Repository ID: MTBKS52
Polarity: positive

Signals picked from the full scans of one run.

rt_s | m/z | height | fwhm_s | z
337 | 659.203 | 6.4e1 | 6 | 1
338 | 719.233 | 5.9e1 | 3 | -
340 | 801.240 | 1.2e2 | 5 | 1
342 | 689.217 | 3.9e2 | 4 | 1
346 | 411.047 | 9.1e1 | 2 | 1
346 | 213.155 | 4.8e1 | 4 | -
348 | 579.146 | 5.5e1 | 4 | -
359 | 211.142 | 9.1e1 | 4 | -
360 | 113.970 | 7.1e1 | 71 | -
367 | 689.221 | 6.8e1 | 6 | 1
369 | 113.972 | 5.5e1 | 5 | -
375 | 113.970 | 8.2e1 | 16 | -
375 | 111.023 | 5.6e1 | 61 | -
378 | 430.143 | 6.3e1 | 3 | -
394 | 158.968 | 8.6e1 | 106 | -
396 | 128.958 | 5.1e1 | 53 | -
403 | 113.970 | 7.8e1 | 29 | -
407 | 158.967 | 6.8e1 | 4 | -
408 | 141.965 | 1.2e2 | 148 | -
423 | 331.091 | 2.9e2 | 7 | 1
424 | 527.170 | 1.1e2 | 7 | -
424 | 113.970 | 7.6e1 | 26 | -
428 | 275.209 | 4.1e2 | 5 | 1
428 | 293.220 | 2.7e2 | 6 | 1
428 | 710.385 | 2.0e2 | 3 | 1
428 | 351.224 | 1.5e2 | 4 | -
428 | 364.143 | 1.5e2 | 5 | -
428 | 195.145 | 1.3e2 | 4 | -
428 | 383.165 | 7.6e1 | 6 | -
428 | 266.071 | 6.2e1 | 7 | -
436 | 527.165 | 6.4e1 | 7 | 1
438 | 141.965 | 1.3e2 | 131 | -
453 | 277.225 | 1.7e2 | 5 | 1
453 | 307.099 | 8.5e1 | 6 | 1
453 | 385.179 | 8.1e1 | 4 | 1
453 | 149.139 | 6.9e1 | 7 | 1
453 | 295.237 | 2.9e2 | 5 | -
453 | 714.415 | 1.9e2 | 4 | 1
453 | 195.145 | 1.7e2 | 7 | -
453 | 353.242 | 1.5e2 | 5 | 1
453 | 266.073 | 7.6e1 | 5 | -
453 | 366.160 | 7.1e1 | 7 | -
453 | 717.421 | 6.4e1 | 3 | -
459 | 598.328 | 1.1e2 | 5 | -
459 | 599.337 | 8.7e1 | 4 | -
459 | 179.148 | 3.3e2 | 6 | 1
459 | 161.139 | 2.3e2 | 7 | 1
459 | 269.091 | 9.9e1 | 6 | -
459 | 238.075 | 9.1e1 | 10 | -
459 | 483.250 | 7.1e1 | 3 | -
460 | 271.095 | 5.1e1 | 9 | -
468 | 158.969 | 7.8e1 | 7 | -
470 | 128.957 | 4.6e1 | 18 | -
474 | 549.315 | 6.2e1 | 4 | 1
478 | 113.970 | 7.0e1 | 30 | -
478 | 128.960 | 5.1e1 | 10 | -
484 | 186.965 | 4.5e1 | 5 | -
486 | 158.968 | 7.8e1 | 28 | -
486 | 128.956 | 4.8e1 | 10 | -
496 | 113.970 | 7.8e1 | 94 | -
513 | 130.970 | 4.5e1 | 15 | -
513 | 158.967 | 7.4e1 | 8 | -
514 | 158.970 | 7.9e1 | 6 | -
515 | 128.957 | 4.6e1 | 24 | -
521 | 158.970 | 8.3e1 | 8 | -
523 | 112.021 | 5.0e1 | 20 | -
525 | 158.967 | 7.5e1 | 6 | -
528 | 158.968 | 7.9e1 | 16 | -
535 | 112.021 | 4.7e1 | 17 | -
540 | 267.132 | 5.1e1 | 7 | -
541 | 387.189 | 6.9e2 | 18 | 1
541 | 432.248 | 1.2e2 | 19 | -
541 | 466.235 | 8.6e1 | 13 | 1
542 | 105.074 | 9.2e1 | 12 | -
542 | 418.234 | 1.2e2 | 20 | 1
542 | 404.220 | 8.0e1 | 5 | -
542 | 474.262 | 7.7e1 | 7 | 1
542 | 121.070 | 5.5e1 | 11 | -
543 | 409.173 | 1.1e2 | 19 | -
546 | 474.256 | 4.8e1 | 5 | -
547 | 158.968 | 7.6e1 | 32 | -
576 | 158.968 | 6.6e1 | 14 | -
592 | 158.968 | 6.6e1 | 42 | -
596 | 141.963 | 9.7e1 | 6 | -
611 | 113.969 | 7.0e1 | 48 | -
620 | 518.335 | 1.2e2 | 13 | -
626 | 158.965 | 5.3e1 | 5 | -
628 | 353.280 | 8.8e1 | 10 | 1
637 | 518.335 | 1.9e2 | 7 | 1
637 | 476.289 | 5.9e1 | 12 | -
639 | 519.344 | 7.2e1 | 6 | -
643 | 158.968 | 5.9e1 | 7 | -
645 | 113.969 | 5.3e1 | 14 | -
651 | 277.226 | 9.7e1 | 4 | -
656 | 158.967 | 6.2e1 | 8 | -
659 | 333.252 | 5.2e1 | 6 | -
660 | 158.968 | 4.5e1 | 13 | -
665 | 478.300 | 5.5e1 | 6 | -
665 | 113.970 | 5.0e1 | 20 | -
667 | 478.308 | 7.1e1 | 6 | -
671 | 141.964 | 8.8e1 | 15 | -
682 | 478.306 | 1.3e2 | 10 | -
682 | 113.968 | 5.4e1 | 6 | -
684 | 113.970 | 5.2e1 | 23 | 1
686 | 520.351 | 3.7e2 | 9 | 1
693 | 521.352 | 4.9e1 | 4 | -
697 | 521.357 | 5.1e1 | 7 | -
697 | 141.966 | 8.1e1 | 16 | -
716 | 410.365 | 5.0e1 | 3 | -
717 | 335.290 | 7.7e1 | 4 | -
717 | 440.364 | 5.5e1 | 8 | -
717 | 380.346 | 5.5e1 | 13 | -
717 | 379.317 | 5.1e1 | 9 | -
717 | 366.332 | 4.9e1 | 4 | -
718 | 401.301 | 8.0e1 | 5 | 1
718 | 366.338 | 5.2e1 | 6 | -
720 | 335.287 | 8.0e1 | 16 | -
724 | 496.350 | 8.8e1 | 9 | -
727 | 401.299 | 5.9e1 | 6 | -
729 | 380.344 | 4.5e1 | 11 | -
731 | 440.370 | 4.5e1 | 5 | -
732 | 139.993 | 5.0e1 | 26 | -
735 | 141.965 | 7.6e1 | 22 | -
737 | 100.512 | 4.6e1 | 40 | -
738 | 496.348 | 5.8e1 | 5 | -
747 | 139.994 | 5.7e1 | 11 | -
752 | 141.968 | 7.9e1 | 22 | -
777 | 141.969 | 6.8e1 | 10 | -
793 | 184.994 | 6.2e1 | 29 | -
795 | 139.994 | 7.0e1 | 25 | -
796 | 143.966 | 4.8e1 | 11 | -
801 | 139.996 | 6.6e1 | 6 | -
807 | 311.270 | 4.8e1 | 7 | -
809 | 184.994 | 5.9e1 | 7 | -
810 | 311.265 | 5.0e1 | 7 | -
812 | 143.967 | 5.5e1 | 14 | -
812 | 139.996 | 6.7e1 | 7 | -
823 | 141.969 | 5.2e1 | 4 | -
826 | 184.994 | 6.1e1 | 9 | -
828 | 139.995 | 9.4e1 | 24 | -
829 | 141.000 | 4.7e1 | 18 | -
835 | 184.992 | 6.5e1 | 17 | -
838 | 111.524 | 6.2e1 | 73 | -
838 | 243.894 | 5.5e1 | 8 | -
851 | 140.999 | 4.5e1 | 8 | -
853 | 182.974 | 4.6e1 | 5 | -
858 | 243.896 | 5.6e1 | 30 | -
862 | 184.992 | 6.5e1 | 21 | -
872 | 141.985 | 5.4e1 | 7 | -
876 | 141.001 | 4.6e1 | 19 | -
879 | 143.968 | 6.1e1 | 8 | -
879 | 637.317 | 1.4e2 | 6 | -
890 | 182.969 | 4.8e1 | 4 | -
894 | 243.895 | 8.7e1 | 11 | -
897 | 184.993 | 9.3e1 | 34 | -
900 | 245.890 | 5.2e1 | 26 | -
902 | 141.000 | 7.0e1 | 22 | -
903 | 111.526 | 1.4e2 | 46 | -
904 | 284.923 | 5.3e1 | 13 | -
904 | 186.986 | 5.2e1 | 6 | -
906 | 143.967 | 1.1e2 | 55 | -
907 | 111.020 | 7.8e2 | 60 | -
907 | 186.990 | 5.2e1 | 15 | -
907 | 243.893 | 1.0e2 | 14 | -
908 | 182.971 | 7.7e1 | 26 | -
908 | 112.020 | 4.1e2 | 52 | -
908 | 112.523 | 8.9e1 | 43 | -
908 | 141.001 | 8.2e1 | 15 | -
910 | 115.971 | 5.5e1 | 18 | -
910 | 284.921 | 5.2e1 | 6 | -
911 | 243.896 | 9.9e1 | 8 | -
911 | 144.987 | 5.9e1 | 5 | -
912 | 100.512 | 2.1e2 | 49 | -
912 | 139.994 | 1.9e2 | 50 | -
914 | 284.926 | 5.4e1 | 6 | -
915 | 223.997 | 5.6e1 | 13 | -
917 | 184.992 | 1.2e2 | 21 | -
918 | 113.021 | 8.3e1 | 33 | -
918 | 141.991 | 7.3e1 | 8 | -
918 | 115.973 | 5.1e1 | 5 | -
919 | 100.016 | 6.5e1 | 47 | -
919 | 245.890 | 5.1e1 | 13 | -
920 | 182.972 | 7.7e1 | 23 | -
921 | 145.963 | 4.7e1 | 24 | -
922 | 144.990 | 6.5e1 | 17 | -
922 | 538.543 | 4.7e1 | 13 | 1
923 | 552.563 | 4.9e1 | 5 | 1
924 | 186.988 | 5.3e1 | 15 | -
925 | 243.895 | 8.4e1 | 17 | -
926 | 243.892 | 8.1e1 | 7 | 1
926 | 141.987 | 1.0e2 | 5 | -
927 | 578.572 | 5.8e1 | 6 | -
928 | 141.000 | 6.8e1 | 18 | -
928 | 144.987 | 5.8e1 | 7 | -
929 | 552.564 | 5.4e1 | 3 | -
930 | 141.989 | 7.5e1 | 6 | -
930 | 564.559 | 5.3e1 | 9 | -
930 | 184.994 | 8.5e1 | 32 | -
931 | 536.533 | 5.5e1 | 5 | -
931 | 538.547 | 5.1e1 | 4 | -
931 | 550.553 | 5.2e1 | 3 | -
932 | 566.572 | 6.0e1 | 5 | -
932 | 594.604 | 4.9e1 | 4 | -
933 | 622.637 | 4.5e1 | 17 | -
935 | 144.990 | 5.8e1 | 6 | -
936 | 141.990 | 5.8e1 | 3 | -
937 | 339.361 | 4.7e1 | 4 | -
937 | 384.363 | 5.1e1 | 4 | -
937 | 522.510 | 4.5e1 | 6 | -
938 | 578.578 | 5.5e1 | 9 | -
938 | 580.594 | 5.1e1 | 5 | -
938 | 548.526 | 4.6e1 | 6 | -
940 | 186.988 | 4.6e1 | 8 | -
940 | 223.999 | 4.6e1 | 27 | -
940 | 548.526 | 4.6e1 | 6 | -
940 | 338.353 | 2.0e2 | 11 | -
940 | 406.341 | 1.0e2 | 7 | 1
941 | 384.355 | 6.4e1 | 7 | 1
943 | 566.573 | 6.6e1 | 8 | -
943 | 763.454 | 6.1e1 | 4 | -
943 | 592.587 | 6.0e1 | 7 | -
943 | 841.536 | 5.7e1 | 4 | 1
943 | 554.576 | 5.5e1 | 9 | -
943 | 608.621 | 5.5e1 | 15 | -
943 | 758.503 | 5.5e1 | 3 | -
944 | 578.573 | 6.0e1 | 12 | -
944 | 620.620 | 4.6e1 | 16 | -
945 | 604.597 | 5.3e1 | 13 | -
945 | 141.004 | 4.8e1 | 6 | -
946 | 552.564 | 6.4e1 | 18 | -
946 | 182.972 | 5.6e1 | 16 | -
947 | 592.598 | 5.8e1 | 6 | -
947 | 540.561 | 4.6e1 | 13 | -
947 | 395.232 | 6.0e1 | 4 | -
948 | 590.577 | 5.8e1 | 13 | -
948 | 618.607 | 4.6e1 | 27 | 1
949 | 594.615 | 5.9e1 | 3 | -
949 | 606.606 | 5.1e1 | 12 | -
950 | 568.585 | 4.6e1 | 2 | -
951 | 580.595 | 6.1e1 | 12 | -
951 | 592.589 | 6.1e1 | 9 | -
951 | 604.599 | 5.5e1 | 7 | -
951 | 608.634 | 5.4e1 | 3 | -
951 | 524.526 | 4.6e1 | 16 | -
952 | 538.550 | 5.0e1 | 7 | -
952 | 636.646 | 5.0e1 | 5 | -
953 | 550.552 | 5.5e1 | 13 | -
953 | 622.644 | 4.5e1 | 10 | -
953 | 566.572 | 6.3e1 | 4 | -
954 | 338.354 | 7.2e1 | 11 | -
954 | 648.650 | 5.2e1 | 3 | -
954 | 144.990 | 6.9e1 | 10 | -
954 | 552.553 | 5.6e1 | 5 | -
955 | 594.607 | 6.4e1 | 7 | -
955 | 554.574 | 5.4e1 | 12 | -
955 | 522.515 | 4.7e1 | 14 | -
955 | 582.596 | 4.6e1 | 4 | -
956 | 143.965 | 5.1e1 | 10 | -
957 | 284.302 | 1.0e2 | 4 | -
957 | 538.556 | 5.3e1 | 4 | -
958 | 578.580 | 7.2e1 | 16 | -
958 | 580.588 | 6.1e1 | 4 | -
959 | 576.561 | 5.1e1 | 18 | -
959 | 634.640 | 4.8e1 | 7 | -
959 | 538.544 | 5.6e1 | 8 | -
959 | 604.589 | 5.1e1 | 11 | -
960 | 636.661 | 5.0e1 | 6 | -
960 | 143.969 | 5.9e1 | 9 | -
961 | 310.318 | 6.4e2 | 5 | 1
961 | 620.627 | 5.4e1 | 16 | -
962 | 632.630 | 5.5e1 | 17 | -
962 | 582.601 | 4.6e1 | 6 | -
962 | 590.571 | 5.5e1 | 16 | -
963 | 650.661 | 4.6e1 | 5 | -
964 | 550.539 | 4.7e1 | 3 | -
965 | 338.352 | 6.7e1 | 12 | -
965 | 622.631 | 5.5e1 | 9 | -
965 | 564.564 | 5.4e1 | 5 | -
966 | 566.579 | 7.3e1 | 19 | -
966 | 552.558 | 6.3e1 | 18 | -
967 | 580.594 | 6.5e1 | 17 | 1
967 | 540.561 | 4.9e1 | 22 | -
967 | 632.622 | 4.7e1 | 5 | -
967 | 608.618 | 5.8e1 | 24 | -
968 | 554.571 | 4.6e1 | 3 | 1
968 | 634.638 | 4.8e1 | 10 | -
969 | 620.615 | 6.0e1 | 11 | -
970 | 578.572 | 6.4e1 | 8 | 1
970 | 648.648 | 5.1e1 | 17 | -
970 | 582.606 | 4.8e1 | 10 | -
970 | 336.337 | 2.6e2 | 4 | 1
970 | 566.578 | 5.9e1 | 27 | -
971 | 550.543 | 4.8e1 | 3 | -
971 | 568.593 | 5.1e1 | 2 | -
972 | 606.609 | 6.1e1 | 26 | -
972 | 590.583 | 5.2e1 | 7 | -
972 | 592.599 | 5.5e1 | 3 | -
972 | 554.585 | 4.8e1 | 3 | -
973 | 590.566 | 4.9e1 | 6 | -
975 | 604.598 | 5.7e1 | 3 | -
975 | 618.612 | 5.0e1 | 5 | -
975 | 554.572 | 4.8e1 | 7 | -
976 | 606.614 | 6.1e1 | 7 | -
976 | 568.595 | 4.9e1 | 4 | -
977 | 594.613 | 5.2e1 | 7 | -
978 | 146.986 | 4.7e1 | 24 | -
978 | 622.642 | 4.9e1 | 11 | -
979 | 568.587 | 4.5e1 | 5 | -
981 | 552.560 | 4.5e1 | 3 | -
981 | 580.586 | 7.2e1 | 12 | -
981 | 646.640 | 4.5e1 | 17 | -
982 | 144.989 | 8.4e1 | 25 | -
982 | 618.610 | 5.2e1 | 7 | -
984 | 590.569 | 4.8e1 | 14 | -
985 | 606.610 | 5.7e1 | 3 | -
985 | 610.202 | 9.7e1 | 9 | -
985 | 582.602 | 5.3e1 | 16 | -
985 | 608.626 | 5.0e1 | 5 | -
987 | 594.615 | 4.7e1 | 8 | -
988 | 552.553 | 4.8e1 | 7 | -
988 | 620.622 | 4.5e1 | 2 | -
989 | 578.578 | 5.1e1 | 8 | -
993 | 578.572 | 5.4e1 | 15 | -
993 | 606.602 | 5.2e1 | 7 | -
994 | 636.651 | 4.6e1 | 8 | -
996 | 101.075 | 1.5e2 | 82 | -
999 | 413.275 | 7.7e2 | 3 | 1
999 | 803.554 | 1.6e2 | 2 | 1
999 | 436.349 | 4.9e1 | 2 | -
1000 | 391.294 | 6.2e2 | 4 | 1
1000 | 149.028 | 1.7e2 | 4 | -
1000 | 144.992 | 6.9e1 | 3 | -
1000 | 594.607 | 4.7e1 | 7 | -
1001 | 393.307 | 2.5e2 | 4 | -
1001 | 371.326 | 5.8e1 | 5 | -
1001 | 606.605 | 4.9e1 | 4 | -
1002 | 102.133 | 5.0e1 | 4 | -
1003 | 620.620 | 5.0e1 | 8 | -
1006 | 144.989 | 7.6e1 | 13 | -
1006 | 606.614 | 4.5e1 | 6 | -
1006 | 592.589 | 5.7e1 | 11 | -
1006 | 580.584 | 5.3e1 | 15 | -
1008 | 536.178 | 1.8e2 | 5 | 1
1008 | 102.134 | 5.1e1 | 5 | -
1009 | 608.613 | 4.8e1 | 8 | -
1011 | 608.622 | 5.6e1 | 19 | -
1013 | 594.602 | 4.7e1 | 5 | -
1014 | 604.582 | 5.5e1 | 7 | -
1016 | 596.628 | 4.7e1 | 3 | -
1017 | 620.618 | 5.5e1 | 11 | -
1018 | 144.992 | 7.4e1 | 5 | -
1019 | 339.348 | 1.4e3 | 3 | -
1019 | 675.689 | 4.6e2 | 3 | 1
1019 | 250.186 | 3.0e2 | 4 | -
1019 | 321.325 | 2.3e2 | 4 | 1
1019 | 338.793 | 2.1e2 | 3 | -
1019 | 266.184 | 1.5e2 | 4 | -
1019 | 338.875 | 1.3e2 | 2 | -
1019 | 406.338 | 1.2e2 | 4 | -
1019 | 226.186 | 4.6e1 | 5 | -
1020 | 340.366 | 1.9e2 | 3 | -
1020 | 312.331 | 1.0e2 | 4 | -
1022 | 606.602 | 5.9e1 | 16 | -
1022 | 620.626 | 5.4e1 | 6 | -
1024 | 582.595 | 5.5e1 | 6 | -
1024 | 690.681 | 4.7e1 | 8 | -
1025 | 608.611 | 6.4e1 | 5 | 1
1025 | 592.591 | 6.9e1 | 4 | -
1025 | 578.572 | 6.2e1 | 14 | 1
1025 | 634.629 | 6.0e1 | 9 | -
1025 | 618.603 | 5.5e1 | 12 | -
1025 | 662.651 | 5.3e1 | 5 | -
1025 | 146.987 | 4.6e1 | 14 | -
1026 | 636.649 | 6.0e1 | 5 | -
1026 | 660.657 | 5.0e1 | 13 | -
1026 | 652.667 | 4.7e1 | 8 | -
1027 | 764.546 | 1.7e2 | 5 | -
1027 | 685.448 | 1.2e2 | 5 | 1
1027 | 763.527 | 1.1e2 | 6 | -
1027 | 708.519 | 1.0e2 | 7 | -
1027 | 664.468 | 5.7e1 | 4 | -
1027 | 550.547 | 5.5e1 | 3 | -
1027 | 750.536 | 2.5e2 | 6 | 1
1027 | 708.526 | 1.1e2 | 5 | -
1027 | 742.512 | 7.5e1 | 5 | -
1027 | 596.616 | 5.7e1 | 13 | -
1027 | 694.514 | 5.6e1 | 5 | -
1028 | 663.474 | 9.4e1 | 6 | -
1028 | 580.584 | 6.7e1 | 4 | -
1029 | 632.607 | 5.4e1 | 5 | -
1029 | 602.569 | 4.7e1 | 16 | -
1029 | 604.589 | 6.4e1 | 9 | -
1029 | 564.550 | 5.8e1 | 5 | -
1030 | 648.645 | 6.1e1 | 7 | -
1030 | 650.656 | 5.7e1 | 7 | -
1030 | 568.585 | 5.6e1 | 6 | -
1030 | 606.607 | 7.5e1 | 15 | -
1030 | 660.651 | 4.9e1 | 14 | -
1031 | 622.631 | 6.5e1 | 9 | -
1031 | 616.575 | 4.9e1 | 6 | -
